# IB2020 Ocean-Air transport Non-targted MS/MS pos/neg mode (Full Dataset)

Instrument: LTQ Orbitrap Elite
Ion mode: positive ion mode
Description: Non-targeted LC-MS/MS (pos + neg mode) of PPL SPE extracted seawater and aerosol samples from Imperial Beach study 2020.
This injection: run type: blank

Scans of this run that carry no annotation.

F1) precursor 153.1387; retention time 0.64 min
93.0697 [1]
97.0644 [1]
107.0849 [1]
111.0440 [1]
111.0802 [2]
125.0591 [1]
129.9786 [1]
135.0804 [2]
135.1166 [1]
140.9890 [1]
153.1384 [100]

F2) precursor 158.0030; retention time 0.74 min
97.0072 [18]
102.0907 [2]
106.9914 [17]
125.0021 [100]
130.0069 [3]
135.0219 [2]
143.0120 [2]
147.9885 [3]
148.0181 [5]
158.0017 [6]

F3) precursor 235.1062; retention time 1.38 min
111.0534 [17]
113.9635 [7]
131.9741 [10]
151.0389 [49]
207.0536 [2]
211.9298 [2]
224.9268 [2]
229.9266 [4]
235.1061 [100]

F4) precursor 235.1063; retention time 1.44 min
111.0534 [16]
113.9632 [5]
131.9741 [12]
148.9892 [1]
151.0388 [47]
154.9900 [1]
179.1064 [1]
207.0313 [3]
207.0543 [1]
211.9303 [2]
224.9268 [2]
229.9268 [4]
235.1060 [100]

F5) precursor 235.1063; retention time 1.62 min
111.0532 [16]
113.9634 [5]
131.9741 [9]
148.9891 [2]
151.0387 [44]
205.0162 [1]
207.0309 [5]
207.0536 [1]
211.9299 [2]
224.9264 [2]
229.9259 [4]
235.1057 [100]

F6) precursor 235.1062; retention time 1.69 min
111.0533 [15]
113.9632 [4]
130.9780 [1]
131.9741 [9]
148.9891 [4]
151.0388 [44]
163.0034 [1]
205.0144 [2]
207.0302 [8]
207.0531 [2]
224.9255 [2]
226.8936 [1]
229.9262 [4]
235.1058 [100]

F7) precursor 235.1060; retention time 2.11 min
111.0532 [19]
113.9635 [4]
131.9740 [8]
151.0386 [51]
163.0059 [1]
207.0315 [7]
207.0539 [2]
224.9276 [1]
229.9267 [4]
235.1058 [100]

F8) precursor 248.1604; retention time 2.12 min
69.0747 [3]
75.0096 [2]
87.9930 [2]
97.1344 [2]
99.8507 [3]
106.0205 [2]
112.1440 [2]
114.0548 [4]
116.0703 [64]
159.1127 [35]
180.1505 [2]
206.9172 [4]
224.9271 [100]
225.0636 [2]
226.8942 [5]
227.8949 [6]
230.9899 [3]
237.9079 [8]
242.9378 [9]
248.1606 [24]

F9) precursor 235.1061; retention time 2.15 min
111.0533 [17]
113.9632 [3]
131.9737 [6]
151.0388 [48]
186.0172 [1]
207.0313 [10]
207.0536 [2]
224.9268 [1]
229.9272 [6]
235.1059 [100]

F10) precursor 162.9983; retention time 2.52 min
116.9660 [17]
139.9820 [100]

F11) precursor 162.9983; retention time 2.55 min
116.9660 [16]
139.9820 [100]

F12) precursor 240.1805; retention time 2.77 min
51.0083 [3]
79.0494 [3]
136.9041 [43]
173.9169 [3]
183.1081 [3]
188.9196 [13]
199.0044 [6]
201.2536 [4]
206.9302 [10]
216.9150 [100]
217.0156 [30]
222.0201 [4]
233.7654 [3]
234.8997 [14]
234.9249 [10]
235.0255 [11]
240.1777 [18]

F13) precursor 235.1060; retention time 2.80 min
111.0534 [16]
113.9635 [3]
131.9745 [6]
151.0389 [52]
207.0317 [3]
207.0547 [2]
211.9290 [1]
217.1019 [2]
224.9276 [2]
229.9278 [4]
235.1062 [100]

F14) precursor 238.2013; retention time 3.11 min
81.0218 [7]
134.9042 [42]
158.1384 [6]
186.9195 [16]
196.8411 [6]
201.9382 [6]
204.9303 [13]
214.9146 [100]

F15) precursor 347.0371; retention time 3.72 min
202.0166 [4]
206.9949 [3]
221.0099 [2]
226.0157 [6]
232.9894 [6]
244.0264 [79]
250.9996 [6]
253.0013 [5]
262.0371 [5]
267.0429 [4]
300.9657 [3]
305.9710 [8]
318.9733 [4]
322.9865 [7]
323.9811 [100]
340.9965 [2]
341.9933 [72]

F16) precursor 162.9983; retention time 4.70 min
116.9661 [17]
139.9821 [100]

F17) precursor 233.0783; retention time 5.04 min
83.0247 [3]
233.0781 [100]

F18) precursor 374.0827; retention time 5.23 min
62.0755 [5]
90.9473 [9]
134.9128 [7]
141.9947 [10]
145.0862 [6]
145.9896 [7]
157.9897 [10]
160.0051 [12]
172.0049 [22]
176.9856 [11]
186.0206 [7]
190.0893 [7]
198.0210 [7]
198.0573 [18]
200.0372 [18]
200.0728 [100]
218.0830 [53]
232.0051 [6]
232.0274 [14]
287.1047 [14]
305.0932 [18]
320.0942 [7]

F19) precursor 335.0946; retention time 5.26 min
96.0527 [93]
103.8883 [55]
109.9690 [59]
121.0366 [70]
139.0062 [63]
196.1196 [74]
221.0530 [100]
240.9076 [73]
317.1388 [66]

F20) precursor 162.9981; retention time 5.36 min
116.9659 [25]
139.9820 [100]

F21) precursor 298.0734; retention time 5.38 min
239.0355 [5]
257.0461 [10]
275.0571 [100]
293.0678 [14]
298.0741 [5]

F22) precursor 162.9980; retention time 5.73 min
116.9660 [16]
139.9819 [100]

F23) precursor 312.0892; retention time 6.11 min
215.0354 [6]
253.0516 [11]
271.0624 [20]
289.0731 [100]
307.0835 [29]
312.0886 [6]

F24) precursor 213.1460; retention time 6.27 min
52.9664 [5]
72.9142 [4]
115.9885 [4]
189.9920 [8]
204.1366 [5]
213.1452 [100]

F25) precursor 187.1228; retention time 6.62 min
75.0667 [1]
116.9510 [1]
123.9452 [10]
128.9499 [4]
134.9610 [3]
135.9442 [3]
135.9697 [1]
136.9518 [2]
141.9556 [1]
144.9325 [1]
146.9613 [6]
152.9720 [3]
153.9555 [2]
159.9682 [3]
163.9401 [14]
163.9647 [3]
181.9504 [11]
187.1226 [100]

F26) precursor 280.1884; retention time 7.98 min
84.0052 [4]
91.0496 [4]
108.0643 [4]
121.1183 [4]
165.8129 [5]
188.8449 [5]
204.9692 [4]
246.8570 [13]
274.8530 [14]
280.1855 [100]

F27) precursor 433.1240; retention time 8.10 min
57.0544 [2]
82.0236 [2]
106.0103 [2]
122.8462 [3]
127.1212 [3]
127.9659 [3]
129.0526 [2]
149.1882 [4]
189.0934 [3]
278.2864 [2]
288.2839 [7]
292.3173 [2]
326.1910 [3]
331.0287 [3]
387.0910 [9]
392.0963 [11]
405.1021 [33]
410.1078 [100]
428.1180 [68]
433.1250 [10]

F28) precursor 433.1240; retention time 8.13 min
100.0425 [2]
144.1653 [2]
232.0319 [3]
367.0629 [3]
375.2083 [3]
387.0916 [12]
392.0947 [10]
403.0840 [2]
405.1027 [36]
410.1074 [100]
428.1180 [69]
433.1242 [9]

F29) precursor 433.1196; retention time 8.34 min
75.0073 [4]
96.1037 [2]
122.8841 [3]
166.2040 [3]
183.9900 [3]
213.0575 [3]
229.1171 [2]
232.7584 [3]
248.0551 [3]
342.8165 [3]
375.2123 [4]
387.0934 [7]
392.0952 [11]
405.1019 [17]
410.1074 [100]
410.8233 [3]
415.2737 [3]
428.1185 [85]
433.1239 [16]

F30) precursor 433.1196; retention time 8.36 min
83.1083 [2]
83.9984 [2]
124.0013 [2]
210.1599 [2]
210.7776 [3]
211.9618 [2]
230.1191 [2]
295.3584 [2]
333.7256 [2]
369.0815 [2]
387.0901 [7]
392.0977 [13]
405.1024 [17]
410.1079 [100]
415.2760 [4]
428.1184 [90]

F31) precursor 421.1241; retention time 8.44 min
333.2368 [3]
337.0559 [3]
355.0665 [5]
357.0842 [2]
375.0910 [18]
380.0957 [11]
393.1023 [73]
398.1075 [100]
416.1183 [78]
421.1252 [12]

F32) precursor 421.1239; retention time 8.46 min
333.2397 [10]
337.0547 [4]
353.0512 [3]
355.0651 [6]
357.0830 [2]
375.0909 [20]
380.0956 [11]
393.1024 [82]
398.1078 [100]
403.2481 [2]
411.1131 [2]
416.1183 [82]
421.1291 [8]

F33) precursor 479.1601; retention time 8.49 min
50.9557 [4]
62.0250 [4]
70.9795 [3]
105.9750 [4]
113.9436 [4]
170.0448 [4]
207.0062 [3]
269.2323 [4]
292.9758 [6]
300.8909 [7]
317.1544 [8]
379.1022 [9]
397.1119 [100]
415.1242 [15]
420.1249 [9]
433.1309 [4]

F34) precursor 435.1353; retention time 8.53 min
50.9332 [4]
53.9777 [4]
62.0543 [4]
68.9784 [4]
74.8749 [3]
88.9229 [4]
104.1068 [3]
107.9110 [4]
118.0596 [4]
190.1000 [4]
232.9744 [4]
321.2050 [4]
332.1496 [5]
355.0659 [4]
377.2272 [4]
389.1038 [16]
394.1102 [6]
401.1133 [4]
407.1175 [59]
412.1224 [99]
430.1328 [100]
435.1372 [11]

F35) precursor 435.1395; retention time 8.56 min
53.9999 [2]
99.9403 [2]
186.1370 [3]
213.8206 [2]
254.9763 [5]
268.9921 [4]
273.1297 [4]
287.0021 [2]
324.2419 [3]
369.0798 [6]
384.8826 [3]
389.1059 [8]
394.1095 [7]
407.1180 [40]
412.1232 [100]
430.1338 [89]
435.1400 [11]

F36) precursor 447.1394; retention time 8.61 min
105.0928 [2]
161.1327 [2]
222.9223 [2]
228.0874 [2]
324.9485 [2]
365.2285 [2]
365.7109 [2]
381.0798 [3]
401.1069 [13]
406.1116 [11]
419.1173 [49]
424.1227 [100]
442.1334 [76]
447.1428 [12]

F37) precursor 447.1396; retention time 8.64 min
383.0985 [4]
401.1075 [11]
406.1131 [10]
419.1177 [49]
424.1234 [100]
442.1346 [86]
447.1416 [15]

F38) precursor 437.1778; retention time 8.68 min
77.8905 [3]
92.8772 [3]
128.0603 [3]
219.0659 [5]
232.0752 [6]
233.0828 [10]
245.0708 [5]
246.0917 [3]
273.2407 [3]
286.9891 [5]
324.3256 [3]
334.1676 [13]
373.0939 [4]
391.1087 [8]
396.1125 [6]
408.1222 [3]
409.1177 [31]
413.1244 [6]
413.4637 [3]
414.1234 [52]
431.1340 [3]
432.1343 [100]

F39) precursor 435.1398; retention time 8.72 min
351.0712 [4]
369.0821 [7]
371.0953 [3]
389.1077 [16]
394.1119 [10]
407.1189 [63]
412.1241 [100]
430.1347 [78]
435.1401 [12]

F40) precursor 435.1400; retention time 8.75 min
351.0711 [6]
369.0818 [12]
371.0954 [2]
387.0930 [2]
389.1077 [24]
394.1118 [10]
407.1187 [88]
412.1238 [100]
430.1346 [68]
435.1399 [12]

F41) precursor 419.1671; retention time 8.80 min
337.1106 [3]
373.1331 [6]
391.1451 [100]
409.1556 [60]
414.1609 [11]

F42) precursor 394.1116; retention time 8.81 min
91.0541 [3]
131.0855 [4]
145.1012 [10]
178.9789 [3]
205.9897 [3]
267.0832 [3]
269.0992 [5]
317.0146 [5]
335.0248 [6]
347.0630 [4]
351.0718 [8]
361.0769 [3]
365.0722 [7]
367.0658 [7]
369.0818 [23]
370.0836 [5]
371.0959 [9]
379.0875 [4]
387.0930 [3]
389.1079 [100]
390.1111 [21]
394.1118 [24]

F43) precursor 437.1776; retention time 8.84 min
191.0359 [4]
205.0524 [3]
207.0314 [3]
219.0681 [3]
232.0760 [9]
233.0833 [24]
246.0911 [9]
247.0995 [4]
273.1166 [3]
274.1224 [5]
313.0399 [3]
334.1671 [26]
352.1779 [3]
353.0705 [3]
391.1058 [8]
396.1114 [7]
408.1217 [4]
409.1176 [31]
413.1246 [3]
414.1231 [55]
431.1354 [3]
432.1340 [100]

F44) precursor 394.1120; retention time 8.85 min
91.0540 [4]
131.0855 [12]
145.1011 [5]
178.9791 [6]
196.9896 [5]
267.0830 [5]
269.0988 [9]
270.1055 [4]
302.9978 [4]
321.0093 [5]
351.0718 [14]
353.0827 [3]
361.0758 [4]
367.0661 [13]
369.0817 [33]
370.0844 [7]
371.0960 [8]
379.0875 [6]
387.0926 [5]
389.1077 [100]
390.1113 [19]
394.1120 [17]

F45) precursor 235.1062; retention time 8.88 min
111.0536 [23]
151.0391 [58]
152.0424 [2]
235.1062 [100]

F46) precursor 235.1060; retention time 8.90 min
111.0535 [18]
151.0390 [46]
152.0423 [2]
235.1060 [100]

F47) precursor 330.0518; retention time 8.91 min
289.0234 [4]
307.0351 [73]
325.0457 [100]
330.0509 [18]

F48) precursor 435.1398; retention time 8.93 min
351.0709 [2]
367.0652 [2]
369.0812 [11]
371.0946 [2]
387.0921 [2]
389.1074 [28]
390.1115 [2]
394.1117 [6]
407.1183 [100]
408.1208 [10]
412.1233 [59]
413.1261 [6]
430.1342 [39]
431.1365 [4]
435.1393 [8]

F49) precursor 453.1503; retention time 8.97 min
51.0558 [4]
101.8944 [4]
155.8470 [5]
159.9710 [4]
202.9480 [4]
203.0034 [5]
383.2263 [4]
405.0886 [5]
407.1183 [24]
412.1263 [12]
430.1340 [100]
438.3643 [7]
448.1441 [61]
449.9107 [4]
453.1495 [11]

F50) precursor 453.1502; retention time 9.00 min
73.0426 [5]
81.1109 [5]
127.0866 [5]
150.1906 [5]
165.8808 [5]
249.1983 [6]
253.2035 [5]
261.2157 [5]
292.3508 [5]
342.3106 [5]
354.0847 [5]
407.1169 [15]
412.1220 [19]
430.1340 [100]
434.1269 [6]
448.1450 [45]

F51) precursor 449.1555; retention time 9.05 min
209.0255 [2]
254.9771 [2]
268.9920 [2]
287.1451 [2]
299.0021 [2]
313.0185 [3]
365.0866 [5]
369.0798 [3]
383.0972 [11]
385.1117 [3]
403.1224 [18]
408.1270 [12]
421.1338 [80]
426.1391 [100]
439.1395 [2]
444.1496 [94]
449.1554 [14]

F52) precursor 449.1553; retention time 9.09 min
299.0030 [6]
313.0187 [6]
317.0130 [3]
327.0352 [5]
365.0866 [4]
369.0836 [3]
383.0969 [13]
385.1121 [3]
403.1229 [19]
408.1276 [13]
421.1342 [75]
426.1393 [100]
444.1499 [84]
449.1550 [14]

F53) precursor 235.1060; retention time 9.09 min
111.0534 [17]
151.0389 [47]
235.1060 [100]

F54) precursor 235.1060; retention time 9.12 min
111.0534 [16]
151.0389 [46]
235.1060 [100]

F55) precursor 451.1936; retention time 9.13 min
69.0445 [5]
219.0682 [4]
232.0758 [5]
233.0842 [7]
246.0910 [10]
247.0987 [8]
260.1084 [6]
261.1160 [4]
288.1393 [5]
299.0256 [3]
313.0415 [3]
327.0574 [3]
348.1826 [17]
366.1930 [4]
367.0919 [4]
405.1209 [7]
410.1251 [8]
422.1363 [4]
423.1331 [40]
427.1450 [3]
428.1384 [52]
446.1496 [100]

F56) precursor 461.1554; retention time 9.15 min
71.0537 [3]
74.9019 [3]
93.9373 [3]
159.8419 [3]
191.0676 [3]
199.0849 [3]
249.7911 [3]
256.7568 [3]
278.7514 [3]
296.3462 [3]
319.6610 [3]
351.0327 [4]
377.0855 [4]
395.0979 [7]
401.1746 [3]
415.1245 [19]
420.1272 [11]
433.1335 [64]
438.1388 [100]
451.1518 [3]
456.1499 [92]
461.1577 [12]

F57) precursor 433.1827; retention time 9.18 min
50.0335 [2]
98.9744 [3]
115.8591 [3]
145.0445 [3]
203.1054 [3]
225.2753 [3]
232.1892 [3]
256.3146 [3]
288.7142 [3]
289.2131 [4]
293.1173 [3]
339.6953 [3]
351.1316 [6]
362.6836 [3]
375.2486 [4]
387.1511 [7]
405.1247 [4]
405.1612 [100]
408.1226 [3]
415.2740 [22]
423.1716 [70]
428.1760 [9]

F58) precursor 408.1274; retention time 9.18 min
131.0873 [6]
145.1010 [5]
203.0516 [6]
209.0257 [7]
217.0672 [6]
281.0981 [5]
283.1140 [7]
284.1218 [6]
287.1456 [13]
335.0228 [5]
363.0717 [5]
365.0861 [26]
367.1054 [5]
369.0813 [13]
379.0870 [6]
381.0807 [18]
383.0967 [100]
385.1110 [7]
401.1078 [15]
403.1226 [80]
406.1124 [9]
408.1264 [13]

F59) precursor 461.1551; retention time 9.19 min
381.0826 [3]
395.0975 [15]
415.1223 [13]
420.1268 [14]
433.1334 [65]
438.1389 [100]
456.1496 [90]
461.1585 [11]

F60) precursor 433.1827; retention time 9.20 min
351.1287 [5]
387.1505 [5]
405.1610 [100]
415.2710 [5]
423.1716 [61]
428.1772 [14]

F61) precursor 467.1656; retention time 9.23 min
51.0442 [3]
56.0853 [3]
62.0001 [3]
87.0348 [3]
107.1191 [3]
166.1716 [3]
241.7480 [4]
258.0563 [3]
282.1455 [4]
339.2679 [4]
373.2268 [3]
421.1280 [8]
426.1352 [18]
444.1494 [100]
462.1595 [46]
467.1616 [15]

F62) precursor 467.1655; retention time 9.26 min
52.0239 [3]
83.8736 [4]
86.0350 [3]
86.8694 [3]
119.8818 [3]
154.1277 [4]
203.1165 [3]
276.8747 [4]
286.8510 [3]
317.3340 [3]
337.6806 [4]
363.2975 [3]
421.1341 [11]
426.1414 [15]
444.1487 [100]
461.7178 [4]
462.1600 [52]
467.1660 [6]

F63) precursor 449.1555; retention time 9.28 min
229.0311 [4]
285.0927 [3]
365.0873 [2]
367.0986 [3]
383.0969 [10]
385.1130 [2]
401.1080 [2]
403.1225 [23]
408.1250 [6]
421.1337 [100]
426.1393 [50]
439.1418 [3]
444.1498 [45]
449.1537 [7]
